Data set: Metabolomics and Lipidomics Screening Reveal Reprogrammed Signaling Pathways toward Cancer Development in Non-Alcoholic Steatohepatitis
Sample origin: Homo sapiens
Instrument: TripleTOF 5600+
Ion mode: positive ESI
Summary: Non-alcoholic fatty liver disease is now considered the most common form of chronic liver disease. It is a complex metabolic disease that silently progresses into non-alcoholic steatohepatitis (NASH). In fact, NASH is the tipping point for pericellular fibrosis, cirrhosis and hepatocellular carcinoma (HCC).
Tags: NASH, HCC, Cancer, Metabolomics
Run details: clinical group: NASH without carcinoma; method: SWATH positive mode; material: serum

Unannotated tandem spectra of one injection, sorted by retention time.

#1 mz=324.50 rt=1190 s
moderate [10–40 %]: m/z 133.1017, 149.0263, 183.1050, 263.2401, 282.2508, 293.2310, 299.2556, 302.1444, 310.3134, 311.2434, 313.2605, 321.2366
major [> 40 %]: m/z 147.0805, 281.2485, 300.3553, 301.1417, 304.3009, 317.1186

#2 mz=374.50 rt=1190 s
moderate [10–40 %]: m/z 106.0841, 133.0951, 163.0739, 299.1603, 343.2566, 349.2759, 353.2719, 356.2304, 365.2744, 369.3115, 370.2977
major [> 40 %]: m/z 149.0215, 177.1263, 191.1055, 227.1299, 355.2238, 358.3694, 368.3145

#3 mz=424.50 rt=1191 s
moderate [10–40 %]: m/z 133.0911, 385.3117, 409.3017, 411.3169, 419.2890
major [> 40 %]: m/z 221.1522, 271.1508, 347.3127, 387.3248, 389.3381, 391.3156, 397.2948, 401.3116, 403.3134, 406.2719, 407.3417, 413.3339, 414.3346

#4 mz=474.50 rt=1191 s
moderate [10–40 %]: m/z 341.0131, 403.3245, 413.3344, 449.3610, 464.3414
major [> 40 %]: m/z 223.1682, 315.1778, 427.3162, 429.3346, 431.3487, 441.3235, 445.1175, 445.3306, 447.3432, 458.3485, 461.3176, 463.3360, 465.3486

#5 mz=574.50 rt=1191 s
moderate [10–40 %]: m/z 279.2338, 503.2583, 550.3836, 559.2822, 561.3210, 562.4846, 564.3336, 565.3513, 569.3271, 571.3392
major [> 40 %]: m/z 551.3715, 559.4757, 560.4767, 561.4871, 562.3300, 563.3323, 567.3344, 568.3353

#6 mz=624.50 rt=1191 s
moderate [10–40 %]: m/z 355.0692, 601.4763, 605.3979, 609.4449, 611.1885, 612.1823, 612.3589, 613.1899, 613.3500, 616.4403, 618.4603, 621.4970
major [> 40 %]: m/z 610.1865, 611.3574, 615.4410, 617.4511, 619.4858, 620.4915

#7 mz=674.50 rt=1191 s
minor [≤ 10 %]: m/z 184.0745, 215.1641, 654.4395, 656.3826, 662.4401, 664.4492, 666.4538, 670.4758, 671.4100
moderate [10–40 %]: m/z 157.1229, 639.4673, 653.4330, 655.3795, 658.5000, 661.4390, 663.4290
major [> 40 %]: m/z 656.4921, 657.4958

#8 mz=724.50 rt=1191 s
minor [≤ 10 %]: m/z 704.4329, 715.3260
moderate [10–40 %]: m/z 700.4232, 701.3883, 703.5663, 704.5721, 705.4669, 705.5945, 706.5372, 707.1406, 708.4821, 711.4927, 715.4781, 716.5275, 717.5704, 720.5428
major [> 40 %]: m/z 184.0732, 722.5071

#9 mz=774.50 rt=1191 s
minor [≤ 10 %]: m/z 185.0747, 737.4481, 738.4476, 753.4780, 756.5582, 757.5699, 759.2042, 762.5944, 767.5281, 770.5276
moderate [10–40 %]: m/z 761.5887
major [> 40 %]: m/z 184.0722, 758.5699, 759.5739, 760.5815

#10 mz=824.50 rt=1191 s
moderate [10–40 %]: m/z 761.4536, 805.5541, 811.6565, 813.6449, 817.5885, 818.5213, 822.5272
major [> 40 %]: m/z 184.0738, 804.5477, 806.5790, 807.5809, 808.5854, 809.5900, 810.6023, 811.6000, 812.6260, 820.5266, 821.5286

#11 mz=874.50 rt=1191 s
major [> 40 %]: m/z 796.5202, 797.5494, 850.5681, 851.5801, 854.5096, 855.4669, 855.5728, 858.5650, 861.5500, 862.5126, 864.5632, 864.6337, 868.4584, 868.5529, 869.5367, 870.5640, 871.5641, 872.5634

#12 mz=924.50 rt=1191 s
major [> 40 %]: m/z 627.5421, 628.5311, 796.5257, 901.6666, 902.4965, 904.4713, 905.5060, 907.4976, 908.2537, 908.6622, 909.5474, 910.5704, 911.5602, 912.6340, 917.3970, 918.5142, 921.9970, 922.6564

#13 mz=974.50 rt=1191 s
major [> 40 %]: m/z 298.3458, 503.3026, 562.3243, 902.1978, 940.1248, 951.6868, 953.7309, 954.4157, 956.5322, 957.0251, 965.4460, 966.5126, 967.4311, 967.6968, 968.5872, 969.4959, 969.6103, 971.5288

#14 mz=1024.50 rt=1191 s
major [> 40 %]: m/z 543.3032, 545.3267, 562.3278, 865.0374, 978.0937, 1002.6632, 1004.6339, 1007.4827, 1008.5274, 1008.6709, 1011.5396, 1013.6061, 1015.5627, 1015.6359, 1016.9044, 1017.6132, 1018.6171, 1022.5955

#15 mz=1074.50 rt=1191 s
major [> 40 %]: m/z 797.5333, 798.5464, 1050.7494, 1053.6169, 1053.8003, 1054.6624, 1054.9966, 1056.6353, 1061.6476, 1062.7196, 1063.6455, 1065.5565, 1066.6409, 1068.7058, 1069.7587, 1070.5995, 1072.5530, 1072.8098

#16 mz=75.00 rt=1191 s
minor [≤ 10 %]: m/z 53.0020, 53.0405, 55.0544, 56.0508, 58.0308, 60.0517, 61.0268, 61.0403, 65.0394, 70.0629, 72.0826
moderate [10–40 %]: m/z 69.0443
major [> 40 %]: m/z 59.0498

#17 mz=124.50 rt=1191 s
minor [≤ 10 %]: m/z 55.0551, 60.0462, 70.0645, 114.0912, 122.0977
moderate [10–40 %]: m/z 59.0718, 65.0379, 72.0799, 73.0636, 77.0382, 79.0517, 107.0742, 108.0772, 119.0897, 121.0282
major [> 40 %]: m/z 58.0649, 59.0481, 118.0844

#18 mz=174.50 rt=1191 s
moderate [10–40 %]: m/z 102.0900, 105.0683, 107.0479, 115.0528, 133.0626, 135.0424, 135.1091, 143.0808, 157.0847, 158.0977, 159.1551, 162.1136, 163.0396, 163.1279, 170.0946, 172.1524
major [> 40 %]: m/z 149.0231, 158.1524

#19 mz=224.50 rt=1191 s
moderate [10–40 %]: m/z 93.0688, 95.0860, 107.0854, 141.0005, 150.0273, 159.0655, 163.1484, 165.0581, 175.1459, 177.0569, 208.1219, 214.0912, 217.1075, 219.1753, 220.1843, 222.1118
major [> 40 %]: m/z 149.0236, 205.1576

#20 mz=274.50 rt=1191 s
minor [≤ 10 %]: m/z 57.0705, 74.0973, 121.0280, 205.0868, 256.3000, 270.2820
moderate [10–40 %]: m/z 150.0269
major [> 40 %]: m/z 149.0237

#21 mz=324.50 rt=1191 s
moderate [10–40 %]: m/z 91.0556, 131.0874, 133.0972, 149.0240, 263.2343, 299.2599, 309.2384, 310.3111, 318.1198
major [> 40 %]: m/z 112.8970, 147.0802, 281.2463, 300.3549, 301.1429, 304.3023, 317.1151, 321.2430, 322.2568

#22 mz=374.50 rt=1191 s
moderate [10–40 %]: m/z 106.0830, 121.0639, 133.0943, 163.0733, 227.1263, 347.2475, 352.2619, 361.2813, 366.2874, 367.2740
major [> 40 %]: m/z 149.0221, 177.1266, 191.1066, 331.2596, 355.2260, 358.3665, 368.3170, 369.3117

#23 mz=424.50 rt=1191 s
moderate [10–40 %]: m/z 133.0926, 221.1556, 391.3202, 393.3072, 401.3130, 403.3294, 409.3203, 411.3268, 414.3369, 421.3187
major [> 40 %]: m/z 271.1555, 347.3122, 387.3235, 389.3427, 397.2922, 405.3388, 406.2697, 413.3346

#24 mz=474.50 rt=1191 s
moderate [10–40 %]: m/z 315.1821, 349.2387, 409.3122, 413.3409, 429.3356, 431.3510, 445.1252, 458.3467, 461.3146, 464.3445
major [> 40 %]: m/z 223.1721, 427.3177, 441.3246, 445.3296, 447.3472, 449.3588, 463.3401, 465.3582

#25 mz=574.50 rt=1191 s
moderate [10–40 %]: m/z 279.2339, 550.3871, 551.3878, 559.2982, 560.4821, 561.3016, 562.4925, 563.3362, 564.3404, 565.3518, 566.4344, 569.3256, 571.3443
major [> 40 %]: m/z 559.4775, 561.4871, 562.3302, 567.3328, 568.3378

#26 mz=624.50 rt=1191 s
moderate [10–40 %]: m/z 184.0742, 355.0716, 601.4783, 609.4510, 611.1841, 612.1827, 612.3557, 613.1869, 616.4339, 618.4480, 621.4797, 622.4299
major [> 40 %]: m/z 610.1856, 611.3582, 615.4393, 617.4568, 619.4857, 620.4914

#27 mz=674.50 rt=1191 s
minor [≤ 10 %]: m/z 184.0748, 429.0914, 654.4395, 656.3942, 659.3885, 662.4590, 663.4363, 664.4531, 665.4444, 666.4716
moderate [10–40 %]: m/z 157.1236, 639.4707, 653.4410, 655.3839, 658.5056, 661.4239
major [> 40 %]: m/z 656.4978, 657.4985

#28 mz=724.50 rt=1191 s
minor [≤ 10 %]: m/z 704.4514, 706.4838, 706.5526
moderate [10–40 %]: m/z 702.4332, 702.5511, 703.5755, 705.4835, 705.5828, 707.5320, 711.4344, 711.5240, 713.4964, 715.4575, 717.5608, 719.5441, 724.4910
major [> 40 %]: m/z 184.0747, 722.5099

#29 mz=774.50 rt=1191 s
minor [≤ 10 %]: m/z 185.0773, 737.4538, 738.4554, 753.4891, 756.5528, 757.5605, 760.2222, 762.5905, 766.5419, 767.5206, 768.5724, 770.5613, 772.5272
moderate [10–40 %]: m/z 761.5902
major [> 40 %]: m/z 184.0740, 758.5713, 759.5751, 760.5843

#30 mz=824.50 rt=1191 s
minor [≤ 10 %]: m/z 762.4569, 802.5412, 818.5176
moderate [10–40 %]: m/z 761.4525, 804.5428, 805.5434, 812.6176, 813.6208, 822.5303
major [> 40 %]: m/z 184.0739, 806.5681, 807.5778, 808.5853, 809.5785, 810.6017, 811.6255, 820.5292, 821.5293

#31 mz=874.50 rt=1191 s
moderate [10–40 %]: m/z 854.5755
major [> 40 %]: m/z 627.5170, 796.5334, 797.5216, 808.6043, 820.5410, 850.5731, 851.5829, 854.4783, 856.5283, 861.4689, 863.6440, 864.6343, 866.5955, 867.4895, 867.5743, 868.5450, 869.5504

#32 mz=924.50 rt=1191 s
moderate [10–40 %]: m/z 662.4266, 828.2902, 904.5746, 908.2582, 918.6751, 922.5875
major [> 40 %]: m/z 627.5278, 796.5071, 798.5331, 887.5624, 902.5254, 904.4679, 906.5195, 911.6150, 912.5003, 913.5051, 920.6592, 921.9916

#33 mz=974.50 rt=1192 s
major [> 40 %]: m/z 521.3327, 563.2241, 620.4443, 821.4854, 950.5603, 952.4938, 952.6870, 953.5302, 955.5841, 957.0671, 958.1528, 958.4336, 958.6301, 960.1476, 962.9128, 963.4967, 966.6762, 967.4962

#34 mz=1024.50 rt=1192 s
moderate [10–40 %]: m/z 563.2033, 1011.4355, 1021.0424
major [> 40 %]: m/z 546.3581, 562.3328, 581.2688, 796.5321, 799.5674, 1002.6290, 1011.5915, 1013.6779, 1015.6211, 1017.6556, 1019.0985, 1019.6125, 1020.5792, 1020.9145, 1021.6442

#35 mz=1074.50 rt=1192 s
major [> 40 %]: m/z 562.3362, 796.5298, 930.1747, 1052.5044, 1052.9889, 1056.6790, 1057.5809, 1059.6661, 1060.8167, 1061.6602, 1062.6384, 1065.5632, 1065.9282, 1066.6541, 1066.8229, 1067.6522, 1067.9840, 1069.6292

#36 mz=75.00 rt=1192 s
minor [≤ 10 %]: m/z 51.0248, 53.0403, 55.0557, 56.0517, 58.0306, 58.0657, 60.0523, 60.0810, 61.0302, 61.0432, 65.0393, 70.0648, 72.0793, 73.0824
moderate [10–40 %]: m/z 53.0026, 69.0454
major [> 40 %]: m/z 59.0504

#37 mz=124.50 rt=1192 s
minor [≤ 10 %]: m/z 70.0634, 107.0703, 113.1041
moderate [10–40 %]: m/z 59.0709, 61.0289, 72.0808, 73.0631, 77.0382, 89.0585, 91.0533, 93.0371, 119.0887, 121.0281, 122.0933
major [> 40 %]: m/z 58.0642, 59.0486, 65.0372, 118.0846

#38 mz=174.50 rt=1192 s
moderate [10–40 %]: m/z 65.0388, 89.0625, 102.0904, 115.0569, 129.0706, 133.0665, 135.0457, 137.0983, 141.0692, 150.0297, 156.0834, 157.0855, 158.0978, 159.1546, 162.1143, 171.1468
major [> 40 %]: m/z 149.0244, 158.1535

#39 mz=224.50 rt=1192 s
moderate [10–40 %]: m/z 79.0550, 81.0688, 91.0547, 93.0700, 121.1017, 135.0812, 150.0305, 159.0646, 161.1355, 163.1484, 203.0700, 206.1627, 207.1700, 217.1094, 219.1753, 220.1818
major [> 40 %]: m/z 149.0248, 205.1607

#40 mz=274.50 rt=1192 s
minor [≤ 10 %]: m/z 57.0690, 60.0800, 74.0955, 121.0279, 205.0894, 256.3018, 270.2831
moderate [10–40 %]: m/z 150.0287
major [> 40 %]: m/z 149.0240

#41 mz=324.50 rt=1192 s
moderate [10–40 %]: m/z 91.0536, 112.8951, 181.0854, 183.1021, 279.2344, 282.2593, 295.2234, 302.1442, 309.2279, 310.3117, 314.2296
major [> 40 %]: m/z 147.0794, 281.2456, 300.3516, 301.1422, 304.2988, 317.1167, 321.2415

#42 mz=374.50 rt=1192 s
moderate [10–40 %]: m/z 112.8967, 129.0535, 147.0716, 163.0754, 177.1273, 191.1073, 299.1613, 331.2599, 335.2628, 353.2757, 357.2832, 369.3173, 370.3051
major [> 40 %]: m/z 149.0232, 227.1264, 355.2346, 358.3652, 368.3150

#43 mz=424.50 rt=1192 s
moderate [10–40 %]: m/z 133.0959, 347.3188, 369.3045, 385.3169, 387.3269, 390.3474, 405.3383, 407.3492, 409.3129, 411.3224, 414.3326, 419.3061, 421.3317
major [> 40 %]: m/z 271.1552, 389.3400, 397.2976, 406.2755, 413.3430

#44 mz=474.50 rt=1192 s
moderate [10–40 %]: m/z 315.1842, 341.0215, 403.3297, 427.3220, 429.3366, 431.3499, 445.1199, 449.3594, 458.3524, 459.3369, 464.3389
major [> 40 %]: m/z 223.1725, 441.3228, 445.3344, 447.3485, 461.3275, 463.3429, 465.3571

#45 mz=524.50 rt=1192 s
moderate [10–40 %]: m/z 223.1717, 281.0525, 485.3518, 487.2964, 502.3050, 502.3768, 504.3190, 506.3538, 507.3547, 508.3482, 519.3110, 520.3207, 522.3280
major [> 40 %]: m/z 184.0745, 501.3004, 503.3221, 505.3465, 521.3273

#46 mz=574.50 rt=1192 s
moderate [10–40 %]: m/z 184.0726, 519.4057, 545.4857, 558.4523, 562.4904, 563.4095, 569.3156, 571.3385
major [> 40 %]: m/z 279.2334, 550.3922, 551.3821, 559.4736, 560.4662, 561.4861, 562.3257, 563.3294, 567.3295, 568.3332

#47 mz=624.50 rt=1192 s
moderate [10–40 %]: m/z 355.0704, 605.4326, 607.3621, 609.4495, 611.1889, 612.1723, 612.3562, 613.1858, 613.3572, 616.4396, 618.4568, 621.4690
major [> 40 %]: m/z 610.1824, 611.3547, 615.4340, 617.4489, 619.4851, 620.4883

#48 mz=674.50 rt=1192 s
minor [≤ 10 %]: m/z 184.0740, 215.1669, 429.0880, 639.4752, 654.4381, 656.4044, 658.3781, 663.4275, 664.4519, 666.4661, 671.4243
moderate [10–40 %]: m/z 157.1230, 653.4359, 655.3832, 658.5073, 661.4501
major [> 40 %]: m/z 656.4960, 657.4993

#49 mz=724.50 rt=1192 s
moderate [10–40 %]: m/z 697.5165, 703.5803, 704.4177, 704.5546, 705.4743, 706.4503, 707.5358, 709.4498, 711.4341, 712.5020, 713.3892, 715.4929, 717.6009, 718.5805, 720.5539, 721.5927
major [> 40 %]: m/z 184.0744, 722.5184

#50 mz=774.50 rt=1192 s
minor [≤ 10 %]: m/z 185.0783, 737.4476, 756.5627, 757.5469, 758.2233, 762.5849, 766.5172, 767.5272, 770.5502
moderate [10–40 %]: m/z 761.5865
major [> 40 %]: m/z 184.0743, 758.5690, 759.5711, 760.5805

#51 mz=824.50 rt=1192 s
minor [≤ 10 %]: m/z 804.0245
moderate [10–40 %]: m/z 761.4541, 800.5338, 804.5416, 805.5386, 811.6110, 812.6218, 813.6151, 818.5055, 822.5266
major [> 40 %]: m/z 184.0736, 806.5688, 807.5663, 808.5827, 809.5805, 810.5944, 820.5247, 821.5181

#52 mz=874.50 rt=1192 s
major [> 40 %]: m/z 627.5321, 660.4275, 796.5284, 797.5430, 820.5274, 850.5762, 855.5248, 858.5511, 858.9673, 861.5557, 863.5426, 864.6300, 865.5436, 866.6021, 867.5613, 868.5527, 870.4576, 870.5653

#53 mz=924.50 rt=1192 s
moderate [10–40 %]: m/z 525.2773, 628.5352, 692.3713, 696.3873, 796.5482, 820.5355, 887.5598, 901.5253, 902.5255, 910.5873, 914.5632
major [> 40 %]: m/z 627.5324, 797.5372, 904.4506, 905.5955, 907.2579, 908.5523, 922.6467

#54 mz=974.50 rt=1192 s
major [> 40 %]: m/z 521.3286, 562.3442, 620.4414, 950.5132, 952.6808, 953.6754, 954.5266, 954.7429, 957.5409, 958.6234, 962.4178, 963.4890, 966.6693, 968.0497, 968.5946, 970.5822, 971.6229, 972.5821

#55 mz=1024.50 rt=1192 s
major [> 40 %]: m/z 546.3542, 562.3311, 798.5283, 1002.0884, 1002.3567, 1006.4891, 1007.5812, 1009.5391, 1010.6043, 1010.7177, 1012.5486, 1013.5095, 1015.5176, 1018.3097, 1018.6401, 1018.9136, 1020.7627, 1022.3289

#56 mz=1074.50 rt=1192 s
major [> 40 %]: m/z 559.2670, 563.3364, 780.5437, 1051.4817, 1052.7626, 1053.9652, 1056.6730, 1059.4724, 1062.5192, 1062.7618, 1063.4534, 1064.3566, 1064.7759, 1065.5574, 1066.6774, 1067.3119, 1067.6764, 1068.6562

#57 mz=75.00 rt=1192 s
minor [≤ 10 %]: m/z 51.0217, 53.0385, 55.0522, 56.0513, 60.0464, 61.0358, 63.9941, 67.0573, 68.0517, 70.0617
moderate [10–40 %]: m/z 53.0030, 69.0451
major [> 40 %]: m/z 59.0501

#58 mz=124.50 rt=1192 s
minor [≤ 10 %]: m/z 81.0689, 119.0833, 121.0923
moderate [10–40 %]: m/z 59.0723, 65.0399, 72.0817, 73.0646, 77.0389, 91.0543, 93.0619, 107.0761, 108.0791, 120.0802, 121.0304, 122.0960
major [> 40 %]: m/z 58.0653, 59.0496, 118.0864

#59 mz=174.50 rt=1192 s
moderate [10–40 %]: m/z 73.0655, 102.0929, 105.0720, 111.0810, 114.8929, 133.0702, 135.0453, 135.1063, 149.1154, 150.0279, 157.0836, 159.1579, 162.1163, 163.0410, 163.1201, 167.0746
major [> 40 %]: m/z 149.0256, 158.1557

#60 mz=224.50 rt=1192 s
moderate [10–40 %]: m/z 57.0696, 73.0644, 91.0538, 93.0688, 107.0851, 119.0855, 121.0285, 131.0937, 133.0983, 159.0628, 163.1480, 203.1458, 217.1068, 219.1751, 220.1799, 221.1483
major [> 40 %]: m/z 149.0236, 205.1584

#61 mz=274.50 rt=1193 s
minor [≤ 10 %]: m/z 57.0688, 74.0958, 121.0287, 201.0478, 205.0858, 256.2999, 270.2779
moderate [10–40 %]: m/z 150.0257
major [> 40 %]: m/z 149.0228

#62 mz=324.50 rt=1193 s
moderate [10–40 %]: m/z 91.0525, 112.8928, 123.1166, 279.2293, 282.2524, 302.1436, 307.2465, 309.2402, 314.2622, 314.3381, 317.2182
major [> 40 %]: m/z 147.0788, 281.2487, 300.3492, 301.1375, 304.3011, 317.1121, 321.2374

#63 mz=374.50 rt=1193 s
moderate [10–40 %]: m/z 106.0859, 147.0757, 163.0737, 177.1289, 191.1081, 227.1273, 319.2642, 331.2618, 337.2664, 350.3067, 355.0717, 358.3667, 363.3081, 365.2704, 370.2907
major [> 40 %]: m/z 149.0230, 355.2289, 368.3133

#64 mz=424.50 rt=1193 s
moderate [10–40 %]: m/z 133.0922, 387.3250, 390.3449, 403.3430, 405.3409, 409.2892, 414.3304, 415.3250, 417.2998, 419.3146
major [> 40 %]: m/z 271.1572, 347.3139, 389.3427, 391.3259, 397.2950, 406.2749, 407.3473, 413.3404

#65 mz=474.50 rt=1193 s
moderate [10–40 %]: m/z 315.1819, 341.0201, 411.3282, 429.0930, 451.3429, 464.3467
major [> 40 %]: m/z 223.1696, 427.3237, 429.3372, 431.3502, 441.3227, 445.1187, 445.3326, 447.3503, 458.3537, 461.3270, 463.3425, 465.3559

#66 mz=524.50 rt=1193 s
moderate [10–40 %]: m/z 223.1697, 281.0524, 291.2295, 375.1710, 485.3462, 487.2926, 502.3778, 504.3183, 506.3502, 507.3426, 508.3604, 519.3088
major [> 40 %]: m/z 184.0734, 501.3006, 503.3158, 505.3444, 521.3235, 522.3286

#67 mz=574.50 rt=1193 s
moderate [10–40 %]: m/z 184.0731, 553.3859, 557.4545, 559.3666, 562.4931, 569.3185, 571.3395, 572.3605
major [> 40 %]: m/z 279.2323, 550.3871, 551.3831, 559.4727, 560.4742, 561.4835, 562.3244, 563.3243, 567.3303, 568.3292

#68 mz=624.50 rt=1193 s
moderate [10–40 %]: m/z 355.0710, 603.4094, 607.3786, 609.4457, 612.1759, 612.3576, 613.1844, 613.4155, 616.4437, 618.4459, 621.4800
major [> 40 %]: m/z 610.1802, 611.1816, 611.3503, 615.4368, 617.4497, 619.4859, 620.4889

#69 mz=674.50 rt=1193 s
minor [≤ 10 %]: m/z 184.0736, 429.0883, 639.4689, 654.4415, 656.3967, 657.3895, 667.4658, 670.4636
moderate [10–40 %]: m/z 157.1236, 653.4410, 655.3823, 658.4990, 659.4094, 661.4454, 663.4282, 666.4557
major [> 40 %]: m/z 656.4962, 657.4993

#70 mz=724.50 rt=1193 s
minor [≤ 10 %]: m/z 133.0883, 673.4333, 704.4620, 706.4238, 715.5321, 716.4375
moderate [10–40 %]: m/z 689.4118, 701.4047, 703.5712, 704.5873, 706.5464, 707.5417, 709.4516, 713.5168, 717.5679, 720.5727
major [> 40 %]: m/z 184.0741, 722.5153

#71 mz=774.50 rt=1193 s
minor [≤ 10 %]: m/z 185.0765, 737.4551, 753.4771, 756.5544, 757.5598, 759.2245, 762.5865, 767.5356, 768.5576, 770.5995
moderate [10–40 %]: m/z 761.5839
major [> 40 %]: m/z 184.0735, 758.5686, 759.5720, 760.5802

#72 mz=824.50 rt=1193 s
minor [≤ 10 %]: m/z 800.5334
moderate [10–40 %]: m/z 761.4466, 762.4556, 804.5388, 805.5400, 809.5795, 813.6068, 818.5380, 822.5240
major [> 40 %]: m/z 184.0727, 806.5637, 807.5609, 808.5756, 810.5885, 811.6055, 812.6046, 820.5247, 821.5207

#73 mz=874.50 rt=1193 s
major [> 40 %]: m/z 796.5369, 797.5317, 820.5178, 850.6162, 851.5959, 855.5378, 856.5830, 857.4899, 857.5580, 860.5489, 861.4609, 863.0496, 864.6056, 865.5175, 866.5853, 867.4681, 868.6154, 870.4832

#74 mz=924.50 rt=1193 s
major [> 40 %]: m/z 298.3509, 562.3238, 627.5438, 628.5405, 901.5021, 902.4952, 904.6019, 905.5382, 906.6697, 909.0106, 911.5726, 913.5444, 915.0525, 917.3715, 918.4153, 919.5515, 921.4870, 922.0316
